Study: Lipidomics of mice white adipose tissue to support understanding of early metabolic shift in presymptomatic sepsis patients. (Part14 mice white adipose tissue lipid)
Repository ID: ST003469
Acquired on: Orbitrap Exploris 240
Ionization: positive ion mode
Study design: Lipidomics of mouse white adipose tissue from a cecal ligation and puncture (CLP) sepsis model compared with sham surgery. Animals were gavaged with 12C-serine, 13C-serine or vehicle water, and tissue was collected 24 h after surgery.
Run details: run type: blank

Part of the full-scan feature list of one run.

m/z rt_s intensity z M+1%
202.180 34 1.2e6 1 12
226.952 34 5.7e5 - -
388.254 34 4.4e5 1 15
432.281 34 4.2e5 1 22
476.307 34 4.1e5 1 17
520.333 34 3.2e5 - -
273.142 34 3.0e5 - -
430.914 34 3.0e5 - -
217.105 35 1.6e6 1 8
237.052 35 8.2e5 - -
215.070 35 7.1e5 - -
288.922 35 6.1e5 - -
239.149 35 5.0e5 1 21
261.131 35 4.4e5 - -
283.175 35 4.2e5 1 11
344.228 35 3.3e5 1 15
347.231 36 2.5e5 - -
215.125 37 6.6e5 - -
218.211 38 8.6e6 1 13
273.167 38 8.6e5 1 11
251.185 38 6.1e5 1 12
234.206 38 1.3e7 1 13
219.174 38 3.7e6 1 18
298.216 38 2.4e6 1 23
309.227 38 7.9e5 1 18
260.203 38 2.4e5 - -
278.233 38 2.4e5 - -
226.180 39 2.8e5 - -
382.280 39 2.4e5 - -
216.196 40 1.1e6 1 15
292.263 40 1.0e6 1 23
232.191 40 4.6e5 1 13
367.269 40 3.8e5 - -
440.322 40 2.4e5 1 26
384.296 40 2.4e5 1 16
246.243 41 6.3e6 1 14
442.337 41 3.5e5 - -
228.196 42 2.6e5 1 13
202.217 42 2.4e6 1 12
262.238 43 7.9e6 1 15
267.195 44 3.8e5 1 16
415.212 45 8.1e5 - -
244.227 45 7.8e5 1 14
488.301 45 6.3e5 1 32
202.180 45 3.8e5 - -
226.217 45 3.2e5 - -
318.300 47 5.3e5 1 22
460.269 47 5.1e5 1 31
274.274 48 2.1e7 1 17
334.295 48 3.8e5 1 16
230.248 49 8.1e6 1 14
295.227 49 3.5e5 1 22
290.269 50 2.2e7 1 17
253.180 51 4.6e5 1 18
244.263 51 2.9e5 1 27
288.253 52 4.2e5 1 18
288.290 52 8.2e5 1 16
272.258 54 1.9e6 1 18
254.248 54 3.8e5 1 17
230.211 54 3.2e5 - -
304.285 55 9.5e5 1 17
302.305 59 1.2e6 1 18
258.279 61 4.8e5 1 17
318.300 64 8.3e5 1 22
297.082 64 1.5e6 - -
223.064 64 1.1e6 - -
389.112 64 7.2e5 1 34
299.062 64 6.5e5 - -
434.170 64 5.1e5 1 31
411.094 64 3.6e5 1 36
298.082 64 3.1e5 - -
427.068 64 2.8e5 1 39
371.101 65 5.2e5 1 31
281.051 65 2.5e5 - -
379.014 67 5.2e5 - -
258.243 69 9.5e5 1 17
402.358 84 3.6e5 1 23
529.399 85 1.1e7 1 30
463.131 85 3.1e6 1 40
297.082 85 1.6e6 - -
528.392 85 7.5e5 - -
299.062 85 5.9e5 - -
371.101 86 1.7e6 1 31
223.064 86 1.3e6 - -
445.120 86 1.2e6 1 41
508.188 86 1.1e6 1 43
480.157 86 5.9e5 1 46
485.113 86 3.8e5 1 45
501.086 86 3.6e5 1 43
298.082 86 3.1e5 - -
636.424 87 3.4e5 1 39
487.353 89 5.5e5 1 26
654.332 94 1.6e7 1 37
710.395 94 7.7e6 1 41
637.305 94 4.7e6 1 34
682.363 94 4.2e6 1 39
696.380 94 1.6e6 1 40
659.287 94 5.7e5 1 30
680.348 94 4.6e5 1 50
738.426 94 3.5e5 1 38
675.261 94 3.0e5 1 45
219.174 102 3.5e5 1 9
430.389 120 2.8e5 1 24
554.176 121 4.2e6 1 49
371.101 121 4.2e6 1 28
537.149 121 1.0e6 1 51
582.208 121 8.5e5 1 57
355.070 121 3.7e5 1 26
519.139 121 3.6e5 - -
223.064 121 2.5e5 - -
270.316 125 7.3e5 1 21
371.101 135 7.8e5 1 31
628.195 176 6.3e6 1 59
371.101 176 7.1e5 1 31
656.226 176 4.9e5 1 61
611.168 176 3.0e5 1 56
223.064 177 5.5e5 - -
445.120 194 6.1e5 1 42
522.204 194 4.7e5 1 44
521.118 203 1.1e6 1 44
299.062 203 3.7e5 - -
223.064 203 2.8e5 - -
538.145 208 1.5e6 1 51
538.145 215 1.2e6 1 47
521.118 215 1.0e6 1 46
368.425 215 3.5e5 1 31
702.214 225 9.1e6 1 66
730.245 225 6.0e5 1 65
379.014 226 2.6e5 - -
338.342 237 3.6e5 1 24
596.223 250 7.0e5 1 55
595.137 262 4.8e5 1 61
640.195 262 3.1e5 1 62
297.082 262 2.7e5 1 21
612.164 263 3.3e6 1 56
615.162 263 5.4e5 1 39
614.162 266 1.3e6 - -
801.552 272 3.1e5 1 57
822.481 272 2.9e5 1 44
776.232 287 5.7e6 1 72
804.264 288 4.0e5 1 70
610.403 299 2.4e5 1 39
379.014 318 3.7e5 - -
736.542 318 3.1e5 1 39
640.195 326 8.4e5 1 66
670.242 327 5.8e5 1 62
640.195 344 3.0e5 1 57
686.182 346 2.2e6 1 65
850.251 372 3.2e6 1 81
878.283 372 2.4e5 1 71
759.588 397 9.6e5 1 43
570.548 397 3.9e5 1 42
742.561 397 2.5e5 1 44
738.647 423 3.4e6 1 44
744.261 432 3.5e5 1 65
714.214 433 6.2e5 1 67
536.165 435 1.7e6 1 49
760.200 456 6.7e5 1 71
924.270 486 1.8e6 1 87
202.078 493 6.8e5 - -
753.613 494 2.9e7 1 45
775.596 494 7.2e5 1 43
752.607 494 1.8e6 - -
379.014 513 2.5e5 - -
711.566 532 2.5e5 1 44
490.426 556 8.1e5 1 37
473.399 556 4.2e5 1 37
546.488 557 8.2e5 1 39
532.473 557 2.8e5 1 38
518.457 558 4.7e5 1 40
610.184 577 1.4e6 1 58
708.512 633 1.2e6 1 51
998.289 635 1.1e6 1 100
764.574 635 2.5e5 1 56
736.543 636 5.3e6 1 53
723.532 636 3.4e5 - -
680.480 638 8.8e5 1 52
738.550 639 7.9e5 - -
722.528 639 5.8e5 - -
685.436 639 2.9e5 - -
663.454 639 1.2e6 1 52
685.204 740 3.9e5 - -
686.203 741 2.8e5 1 48
684.203 742 6.0e5 - -
379.014 762 3.3e5 - -
869.449 789 3.5e5 - -
783.325 790 3.0e5 - -
748.545 790 2.8e5 - -
1082.052 791 2.7e5 - -
725.530 791 2.5e5 - -
783.577 791 5.3e5 2 48
818.599 791 4.8e5 - -
909.238 791 4.0e5 1 64
869.646 791 3.8e5 - -
570.458 791 3.5e5 - -
1082.302 791 3.3e5 - -
789.577 791 3.2e5 - -
762.560 791 3.2e5 - -
727.380 791 3.2e5 - -
468.390 791 2.9e5 - -
